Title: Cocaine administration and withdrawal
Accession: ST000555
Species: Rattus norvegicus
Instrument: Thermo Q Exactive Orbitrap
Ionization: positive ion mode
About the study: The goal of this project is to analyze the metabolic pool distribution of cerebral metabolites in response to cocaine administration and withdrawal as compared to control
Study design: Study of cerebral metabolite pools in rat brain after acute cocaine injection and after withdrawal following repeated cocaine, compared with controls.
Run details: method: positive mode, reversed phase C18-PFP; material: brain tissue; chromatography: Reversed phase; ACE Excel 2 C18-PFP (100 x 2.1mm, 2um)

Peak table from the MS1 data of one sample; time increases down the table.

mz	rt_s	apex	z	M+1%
259.2	84	7.7e4	-	-
208.1	84	4.2e4	-	-
339.3	84	3.7e4	-	-
331.0	85	4.8e4	-	-
176.2	85	4.6e4	-	-
209.9	85	3.3e4	-	-
219.1	85	3.2e4	-	-
247.2	85	3.2e4	-	-
424.0	85	2.8e4	1	29
346.1	85	1.1e5	1	19
265.6	85	5.3e4	-	-
275.3	85	4.8e4	-	-
461.7	86	9.2e4	1	14
468.8	86	4.4e4	-	-
468.1	86	3.7e4	-	-
299.7	86	3.4e4	-	-
189.6	86	5.5e4	-	-
479.7	86	3.7e4	1	19
288.2	86	3.0e4	-	-
193.0	86	6.3e4	-	-
577.8	86	4.0e4	1	17
245.0	86	3.3e4	-	-
235.2	86	3.3e4	-	-
189.0	86	3.0e4	-	-
204.5	86	3.0e4	-	-
105.1	87	9.8e4	-	-
406.9	87	4.0e4	-	-
700.0	87	3.3e4	-	-
276.1	87	8.9e4	1	25
389.8	87	4.7e4	-	-
191.2	87	3.8e4	-	-
122.2	87	3.2e4	-	-
106.1	87	3.1e4	-	-
186.1	88	4.1e4	-	-
205.1	88	3.8e4	-	-
391.1	88	3.6e4	-	-
145.1	88	6.9e4	-	-
220.1	88	6.4e4	-	-
98.0	88	3.4e4	-	-
152.2	88	3.1e4	-	-
